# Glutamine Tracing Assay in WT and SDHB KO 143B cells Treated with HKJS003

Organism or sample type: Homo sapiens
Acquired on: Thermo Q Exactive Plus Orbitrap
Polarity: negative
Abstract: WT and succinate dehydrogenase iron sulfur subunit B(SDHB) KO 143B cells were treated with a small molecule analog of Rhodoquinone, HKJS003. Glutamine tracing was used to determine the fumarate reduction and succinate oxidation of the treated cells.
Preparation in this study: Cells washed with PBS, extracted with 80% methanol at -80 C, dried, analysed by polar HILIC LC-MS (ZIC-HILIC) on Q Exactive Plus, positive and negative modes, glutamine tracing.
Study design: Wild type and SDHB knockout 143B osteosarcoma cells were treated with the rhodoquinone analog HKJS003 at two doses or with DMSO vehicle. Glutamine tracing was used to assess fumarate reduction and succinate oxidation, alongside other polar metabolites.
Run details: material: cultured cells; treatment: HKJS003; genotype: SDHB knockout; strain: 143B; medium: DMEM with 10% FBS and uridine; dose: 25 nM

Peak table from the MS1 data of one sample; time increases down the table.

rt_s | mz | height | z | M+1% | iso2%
334 | 217.083 | 3.1e5 | - | - | -
334 | 94.003 | 3.0e5 | - | - | -
334 | 158.046 | 2.3e5 | - | - | -
334 | 135.055 | 1.9e5 | - | - | -
334 | 166.061 | 1.9e5 | - | - | -
334 | 201.078 | 1.8e5 | - | - | -
334 | 246.076 | 1.8e5 | - | - | -
334 | 120.019 | 1.7e5 | - | - | -
334 | 132.019 | 1.7e5 | - | - | -
334 | 188.057 | 1.6e5 | - | - | -
334 | 115.014 | 1.5e5 | - | - | -
334 | 199.073 | 1.4e5 | - | - | -
334 | 147.030 | 1.3e5 | - | - | -
334 | 255.100 | 1.3e5 | - | - | -
334 | 204.089 | 1.2e5 | - | - | -
334 | 169.051 | 1.2e5 | - | - | -
334 | 155.035 | 1.2e5 | - | - | -
334 | 193.073 | 1.2e5 | - | - | -
334 | 177.041 | 1.1e5 | - | - | -
334 | 199.062 | 1.1e5 | - | - | -
334 | 182.046 | 1.1e5 | - | - | -
334 | 104.024 | 1.0e5 | - | - | -
334 | 213.078 | 1.0e5 | - | - | -
334 | 176.082 | 9.9e4 | - | - | -
334 | 137.046 | 9.7e4 | - | - | -
334 | 108.032 | 9.5e4 | - | - | -
334 | 188.093 | 9.5e4 | - | - | -
334 | 118.004 | 9.3e4 | - | - | -
334 | 135.019 | 8.9e4 | - | - | -
334 | 148.062 | 8.4e4 | - | - | -
334 | 147.055 | 8.2e4 | - | - | -
334 | 172.070 | 7.8e4 | - | - | -
334 | 215.093 | 7.7e4 | - | - | -
334 | 217.073 | 7.5e4 | - | - | -
334 | 238.085 | 7.2e4 | - | - | -
334 | 172.051 | 7.1e4 | - | - | -
334 | 212.057 | 6.9e4 | - | - | -
334 | 141.030 | 6.8e4 | - | - | -
334 | 180.077 | 6.6e4 | - | - | -
334 | 166.075 | 6.1e4 | - | - | -
334 | 189.041 | 6.0e4 | - | - | -
334 | 227.068 | 6.0e4 | - | - | -
334 | 267.100 | 6.0e4 | - | - | -
334 | 268.058 | 4.9e4 | - | - | -
334 | 190.062 | 4.9e4 | - | - | -
335 | 223.090 | 3.3e5 | - | - | -
335 | 287.090 | 1.4e5 | - | - | -
335 | 134.042 | 1.0e5 | - | - | -
335 | 266.090 | 7.3e4 | - | - | -
335 | 179.100 | 6.5e4 | - | - | -
335 | 261.995 | 5.5e4 | - | - | -
335 | 159.102 | 5.1e4 | - | - | -
337 | 129.031 | 2.3e5 | - | - | -
337 | 130.081 | 1.4e5 | - | - | -
337 | 134.053 | 1.3e5 | - | - | -
337 | 206.083 | 9.9e4 | - | - | -
337 | 287.126 | 9.6e4 | - | - | -
337 | 550.286 | 5.5e4 | 1 | 27 | -
338 | 132.041 | 1.9e5 | - | - | -
338 | 196.023 | 1.2e5 | - | - | -
338 | 381.133 | 9.8e4 | - | - | -
338 | 150.001 | 6.6e4 | - | - | -
338 | 153.091 | 5.2e4 | - | - | -
338 | 155.070 | 5.0e4 | - | - | -
339 | 291.088 | 2.3e5 | - | - | -
339 | 131.044 | 1.9e5 | - | - | -
339 | 223.097 | 1.2e5 | - | - | -
339 | 536.270 | 5.9e4 | - | - | -
339 | 77.968 | 5.4e4 | - | - | -
340 | 224.082 | 5.7e4 | - | - | -
341 | 156.030 | 3.9e5 | - | - | -
341 | 176.056 | 3.2e5 | - | - | -
341 | 219.026 | 2.5e5 | - | - | -
341 | 285.074 | 1.9e5 | 1 | 4 | -
341 | 267.074 | 1.5e5 | 1 | 7 | 31
341 | 150.016 | 1.4e5 | - | - | -
341 | 126.904 | 1.3e5 | - | - | -
341 | 213.012 | 1.1e5 | - | - | -
341 | 139.975 | 7.8e4 | - | - | -
341 | 87.039 | 6.2e4 | - | - | -
341 | 145.086 | 6.0e4 | - | - | -
341 | 155.107 | 5.3e4 | - | - | -
342 | 308.015 | 3.0e5 | - | - | -
342 | 130.081 | 2.8e5 | - | - | -
342 | 132.048 | 7.3e4 | - | - | -
342 | 94.992 | 4.9e4 | - | - | -
344 | 138.019 | 8.7e4 | - | - | -
344 | 130.076 | 8.0e4 | - | - | -
344 | 130.096 | 6.8e4 | - | - | -
344 | 210.024 | 6.2e4 | - | - | -
344 | 233.974 | 4.9e4 | - | - | -
345 | 161.046 | 4.2e5 | - | - | -
345 | 117.019 | 4.0e5 | - | - | -
345 | 213.089 | 3.9e5 | - | - | -
345 | 116.024 | 3.9e5 | - | - | -
345 | 114.018 | 3.8e5 | - | - | -
345 | 158.046 | 3.6e5 | - | - | -
345 | 111.055 | 3.6e5 | - | - | -
345 | 108.055 | 3.5e5 | - | - | -
345 | 134.071 | 3.5e5 | - | - | -
